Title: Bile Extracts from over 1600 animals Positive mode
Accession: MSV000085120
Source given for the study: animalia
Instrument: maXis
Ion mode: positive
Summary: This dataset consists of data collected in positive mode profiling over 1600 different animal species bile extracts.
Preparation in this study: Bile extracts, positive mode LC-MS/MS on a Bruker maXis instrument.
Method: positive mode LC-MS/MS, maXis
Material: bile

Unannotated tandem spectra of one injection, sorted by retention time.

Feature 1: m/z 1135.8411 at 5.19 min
325.2535 (10), 343.1830 (6), 343.2621 (100), 344.2587 (25), 345.2639 (5), 361.2308 (3), 361.2747 (15), 362.2711 (5), 378.2993 (6), 464.2851 (4)

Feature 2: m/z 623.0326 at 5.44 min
393.9708 (19), 413.9752 (15), 415.9720 (13), 455.9853 (17), 475.9944 (19), 477.9901 (35), 540.0059 (100), 541.0055 (12), 558.0147 (30), 623.0306 (85)

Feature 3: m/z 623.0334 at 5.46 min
393.9686 (19), 413.9798 (14), 415.9721 (14), 455.9869 (19), 475.9912 (23), 477.9885 (43), 540.0047 (99), 541.0086 (11), 558.0193 (37), 623.0316 (100)

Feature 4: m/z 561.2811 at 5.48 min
142.9401 (100), 144.9356 (6), 148.0074 (34), 215.1765 (5), 241.1926 (5), 441.3327 (13), 442.3345 (6), 506.3326 (11), 526.3022 (11), 528.3160 (27)

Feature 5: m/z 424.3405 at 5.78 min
95.0888 (20), 109.1070 (27), 133.1035 (22), 144.1040 (100), 145.1034 (21), 161.1362 (26), 193.1613 (18), 245.2249 (17), 252.2729 (33), 263.2367 (31)

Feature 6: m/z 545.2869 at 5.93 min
142.9403 (100), 148.0044 (8), 149.1302 (6), 184.0533 (5), 184.0713 (7), 254.1955 (6), 423.3331 (5), 424.3323 (5), 543.2767 (13), 543.3524 (6)

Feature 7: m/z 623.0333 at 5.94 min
331.9508 (14), 393.9688 (30), 413.9728 (14), 415.9734 (17), 455.9850 (18), 475.9937 (24), 477.9896 (45), 540.0052 (100), 558.0174 (40), 623.0314 (96)

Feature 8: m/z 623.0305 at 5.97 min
393.9677 (19), 413.9744 (17), 415.9731 (17), 455.9891 (24), 475.9877 (24), 477.9902 (39), 540.0070 (100), 541.0095 (16), 558.0167 (36), 623.0318 (100)

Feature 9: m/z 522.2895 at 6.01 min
104.1111 (22), 148.0058 (92), 150.0088 (14), 184.0733 (100), 423.3139 (30), 425.3403 (33), 443.2957 (12), 443.3434 (35), 486.2585 (45), 487.2748 (17)

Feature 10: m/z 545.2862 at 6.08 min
95.0890 (2), 142.9397 (100), 144.9284 (3), 160.9535 (4), 163.1524 (3), 183.9560 (4), 191.1725 (2), 215.1834 (2), 424.2582 (2), 545.2852 (45)

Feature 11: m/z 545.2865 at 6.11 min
101.1013 (2), 137.1339 (3), 142.9405 (100), 143.9439 (2), 160.9501 (3), 215.1841 (3), 217.1875 (2), 339.2916 (3), 545.2875 (65)

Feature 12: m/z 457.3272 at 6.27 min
121.1036 (3), 133.1022 (3), 159.1248 (2), 187.1512 (3), 203.1828 (3), 205.1476 (3), 221.1503 (2), 381.3160 (3), 455.2995 (4), 457.3265 (100)

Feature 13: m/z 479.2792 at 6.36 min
121.1029 (7), 133.1036 (6), 149.1381 (7), 161.0990 (12), 161.1325 (14), 163.1115 (5), 175.1115 (7), 245.2261 (17), 381.3138 (100), 382.3140 (19)

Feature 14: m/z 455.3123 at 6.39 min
134.1024 (3), 145.0959 (5), 151.0801 (8), 152.0797 (5), 173.1418 (4), 175.1475 (4), 189.1700 (4), 225.0775 (3), 399.3250 (5), 455.3092 (100)

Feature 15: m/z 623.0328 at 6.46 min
331.9521 (15), 351.9618 (11), 393.9679 (19), 413.9773 (20), 455.9873 (23), 475.9935 (23), 477.9872 (34), 540.0053 (100), 558.0204 (34), 623.0291 (90)

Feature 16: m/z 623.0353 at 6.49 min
331.9546 (20), 393.9701 (30), 413.9742 (17), 415.9717 (13), 455.9877 (27), 475.9909 (35), 477.9862 (38), 540.0056 (100), 558.0193 (31), 623.0317 (89)

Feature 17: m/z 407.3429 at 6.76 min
110.1039 (5), 117.0014 (6), 169.0691 (4), 184.0732 (91), 195.0932 (5), 264.2300 (6), 264.2698 (40), 265.2657 (10), 349.3218 (5), 407.3408 (100)

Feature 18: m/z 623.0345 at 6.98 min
393.9721 (25), 413.9799 (16), 415.9693 (15), 455.9883 (19), 475.9924 (27), 477.9903 (40), 540.0078 (100), 541.0121 (17), 558.0146 (33), 623.0302 (89)

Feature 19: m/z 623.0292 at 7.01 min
331.9541 (16), 393.9716 (21), 413.9776 (11), 415.9708 (16), 455.9879 (18), 475.9934 (20), 477.9843 (28), 540.0078 (100), 558.0249 (29), 623.0327 (77)

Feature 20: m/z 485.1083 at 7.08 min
227.0373 (6), 263.0086 (7), 263.0474 (17), 301.0579 (6), 319.1086 (35), 350.1624 (6), 375.1639 (25), 376.1733 (6), 441.3133 (7), 485.1100 (100)

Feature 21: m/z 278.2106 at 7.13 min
134.0541 (4), 150.0551 (7), 151.0634 (100), 152.0682 (10), 166.0840 (63), 166.8643 (4), 167.0914 (8), 218.1122 (4), 233.1362 (5), 278.2068 (14)

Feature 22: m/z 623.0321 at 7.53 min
351.9601 (10), 393.9731 (17), 413.9777 (17), 455.9926 (16), 475.9934 (19), 477.9920 (35), 540.0065 (100), 541.0075 (15), 558.0217 (26), 623.0312 (99)

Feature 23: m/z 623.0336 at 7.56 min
393.9716 (28), 413.9802 (17), 415.9727 (15), 455.9890 (16), 475.9967 (23), 477.9871 (41), 540.0060 (99), 541.0099 (18), 558.0226 (34), 623.0338 (100)

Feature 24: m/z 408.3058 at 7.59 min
108.0358 (5), 184.0748 (100), 185.0754 (5), 248.1544 (6), 250.1795 (23), 251.1787 (8), 264.2694 (45), 265.2670 (12), 266.1758 (8), 266.2768 (8)

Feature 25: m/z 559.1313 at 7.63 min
223.0674 (3), 224.0671 (4), 225.0614 (4), 226.0683 (3), 285.0053 (3), 299.0666 (3), 301.0641 (5), 357.0651 (3), 358.0607 (3), 559.1307 (100)

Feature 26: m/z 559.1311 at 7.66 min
184.0744 (3), 224.0705 (3), 225.0505 (4), 227.0428 (5), 301.0540 (5), 356.0698 (4), 357.0565 (4), 376.0722 (2), 381.3027 (2), 559.1301 (100)

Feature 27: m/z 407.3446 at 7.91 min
125.0014 (4), 184.0740 (100), 185.0812 (7), 264.2666 (43), 265.2710 (10)

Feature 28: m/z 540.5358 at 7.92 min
200.9487 (22), 256.2644 (100), 257.2595 (16), 283.2590 (52), 284.2675 (26), 284.2941 (67), 285.3029 (9), 311.2904 (72), 312.3031 (13), 540.5294 (73)

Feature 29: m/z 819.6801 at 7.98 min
125.0031 (2), 146.9847 (7), 184.0743 (100), 185.0379 (3), 185.0776 (11), 186.0778 (10), 613.5503 (4), 635.5367 (4), 759.5220 (10), 760.5269 (8)

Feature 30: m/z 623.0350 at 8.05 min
393.9662 (35), 415.9765 (17), 455.9809 (24), 457.9774 (17), 475.9953 (24), 477.9884 (65), 540.0053 (97), 541.0085 (19), 558.0161 (49), 623.0307 (100)

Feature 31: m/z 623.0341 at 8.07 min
331.9524 (14), 393.9698 (21), 413.9673 (14), 415.9673 (22), 455.9874 (16), 475.9920 (28), 477.9892 (51), 540.0070 (100), 558.0214 (40), 623.0319 (97)

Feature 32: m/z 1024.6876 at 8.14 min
226.9532 (14), 264.2696 (100), 265.2656 (18), 282.2668 (12), 502.4986 (13), 520.5070 (58), 521.5149 (24), 544.2214 (8), 835.6747 (10), 836.5933 (8)

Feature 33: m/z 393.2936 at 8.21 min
125.0033 (5), 149.0260 (100), 150.0275 (7), 167.0304 (4), 184.0715 (38), 185.0832 (7), 264.2309 (5), 264.2700 (23), 265.2719 (9), 393.2921 (6)

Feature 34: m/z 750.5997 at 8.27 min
184.0737 (24), 185.0775 (3), 301.1357 (7), 360.3195 (3), 413.2644 (100), 414.2664 (25), 415.2656 (4)

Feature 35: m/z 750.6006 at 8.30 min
184.0754 (36), 226.9545 (3), 413.1238 (3), 413.1634 (4), 413.2632 (100), 414.1931 (3), 414.2635 (27), 415.2649 (4), 570.5321 (3), 571.5284 (2)

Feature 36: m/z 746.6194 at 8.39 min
184.0745 (100), 184.8917 (3), 185.0854 (7), 200.9530 (20), 226.9471 (5), 280.9226 (4), 336.9113 (11), 404.9170 (4), 413.2590 (5), 545.2572 (4)

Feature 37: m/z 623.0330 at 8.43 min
331.9593 (12), 393.9565 (20), 413.9688 (24), 415.9746 (20), 455.9896 (28), 475.9892 (28), 477.9814 (36), 540.0037 (100), 558.0208 (33), 623.0321 (100)

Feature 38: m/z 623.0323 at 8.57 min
291.9398 (15), 393.9301 (14), 393.9715 (19), 415.9628 (16), 475.9997 (20), 477.9881 (41), 540.0083 (86), 541.0082 (16), 558.0219 (37), 623.0292 (100)

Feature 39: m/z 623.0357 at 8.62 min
331.9497 (20), 393.9702 (41), 413.9735 (15), 415.9781 (15), 455.9864 (30), 475.9837 (16), 477.9903 (35), 540.0070 (89), 558.0130 (37), 623.0337 (100)

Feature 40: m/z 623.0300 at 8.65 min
331.9590 (14), 351.9564 (18), 393.9623 (29), 415.9735 (15), 455.9847 (22), 475.9900 (19), 477.9851 (35), 540.0051 (100), 558.0187 (28), 623.0308 (92)

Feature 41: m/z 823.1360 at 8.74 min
146.9804 (6), 158.9675 (9), 184.0739 (100), 185.0783 (7), 226.9520 (10), 404.9087 (8), 422.8636 (6), 652.5931 (8), 776.5569 (11), 777.5906 (7)

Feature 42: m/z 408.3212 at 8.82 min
125.0026 (14), 135.0098 (8), 184.0364 (8), 184.0724 (98), 196.0791 (6), 264.2068 (7), 264.2668 (56), 265.2741 (10), 380.3152 (8), 408.3223 (100)

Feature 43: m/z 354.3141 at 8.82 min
116.0669 (5), 143.0646 (5), 216.9189 (7), 354.3163 (100)

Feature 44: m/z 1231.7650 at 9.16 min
1118.6389 (21), 1119.6432 (25), 1156.6985 (22), 1157.6959 (100), 1158.6971 (78), 1159.7095 (37), 1175.7036 (18), 1198.7760 (17), 1199.7784 (17), 1231.7681 (62)

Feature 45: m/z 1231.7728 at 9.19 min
1117.6176 (16), 1118.6383 (23), 1119.6394 (21), 1156.6962 (23), 1157.6953 (100), 1158.7034 (72), 1159.7084 (30), 1198.7739 (20), 1199.7770 (16), 1231.7729 (83)

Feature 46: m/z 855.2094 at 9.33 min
226.9523 (2), 287.0105 (1), 300.0662 (2), 301.0565 (2), 355.0728 (4), 356.0689 (4), 357.0664 (2), 359.0307 (2), 373.0950 (1), 855.2109 (100)

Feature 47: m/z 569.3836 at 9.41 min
158.9307 (8), 158.9632 (64), 200.9465 (10), 226.9508 (100), 264.2281 (5), 284.2978 (7), 311.2978 (6), 312.3142 (8), 457.2502 (9), 569.3769 (12)

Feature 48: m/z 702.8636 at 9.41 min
125.0004 (5), 158.9633 (15), 184.0746 (100), 185.0734 (5), 216.9219 (4), 226.9506 (73), 227.9666 (3), 294.9352 (5), 362.9303 (7), 569.3818 (6)

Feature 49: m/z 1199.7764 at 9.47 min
216.9200 (2), 226.9524 (6), 362.9218 (3), 420.8792 (2), 430.9067 (3), 558.8530 (2), 725.5667 (2), 726.5623 (2), 1197.7695 (5), 1199.7734 (100)

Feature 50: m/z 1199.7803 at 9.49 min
158.9561 (2), 219.1602 (2), 226.9525 (5), 362.9256 (4), 420.8918 (3), 430.8992 (3), 498.9144 (2), 590.9039 (2), 1197.7372 (3), 1199.7822 (100)

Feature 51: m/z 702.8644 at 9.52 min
158.9461 (7), 158.9670 (18), 184.0765 (100), 185.0770 (9), 200.9535 (4), 216.9182 (3), 226.9528 (85), 227.9518 (4), 294.9462 (7), 362.9179 (7)

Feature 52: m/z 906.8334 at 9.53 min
146.9803 (11), 158.9652 (24), 216.9235 (12), 226.9521 (100), 294.9224 (14), 362.9029 (20), 362.9186 (22), 430.8898 (18), 430.9188 (37), 776.6036 (11)

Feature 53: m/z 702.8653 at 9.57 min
158.9358 (5), 158.9677 (22), 184.0735 (100), 185.0770 (7), 200.9510 (5), 226.9500 (83), 362.9212 (6), 645.2924 (5), 645.3668 (21), 646.3788 (12)

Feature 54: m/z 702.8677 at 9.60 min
158.9649 (27), 184.0738 (89), 200.9523 (5), 216.9295 (8), 226.9023 (4), 226.9517 (100), 227.9478 (4), 294.9423 (7), 362.9285 (7), 430.9086 (4)

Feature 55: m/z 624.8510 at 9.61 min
158.9663 (25), 216.9228 (34), 218.9166 (12), 226.9504 (44), 415.9627 (11), 477.9875 (16), 540.0106 (22), 558.0157 (14), 622.0280 (100), 623.0178 (27)

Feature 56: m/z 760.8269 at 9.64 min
158.9633 (14), 184.0712 (28), 200.9553 (18), 216.9249 (63), 218.9153 (19), 226.9529 (100), 270.9781 (12), 352.9012 (22), 354.8920 (15), 422.8925 (11)

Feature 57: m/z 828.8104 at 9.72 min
158.9670 (10), 200.9575 (13), 216.9211 (44), 218.9200 (23), 226.9523 (100), 270.9734 (10), 352.8953 (26), 420.8842 (12), 422.8542 (9), 430.9210 (12)

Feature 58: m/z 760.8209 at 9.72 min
158.9663 (30), 184.0747 (32), 200.9552 (16), 216.9242 (58), 218.9202 (24), 226.9531 (100), 227.9562 (13), 294.9392 (13), 352.8946 (12), 420.8727 (10)

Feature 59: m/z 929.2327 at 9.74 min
158.9633 (8), 200.9538 (5), 226.9500 (14), 299.0664 (5), 336.8990 (3), 356.0735 (3), 362.9283 (6), 420.8879 (5), 725.5384 (5), 929.2300 (100)

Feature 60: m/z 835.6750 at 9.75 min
146.9859 (6), 158.9650 (24), 200.9513 (10), 216.9292 (9), 226.9523 (100), 362.9289 (17), 430.9154 (13), 652.6014 (20), 776.6075 (9), 835.6666 (8)
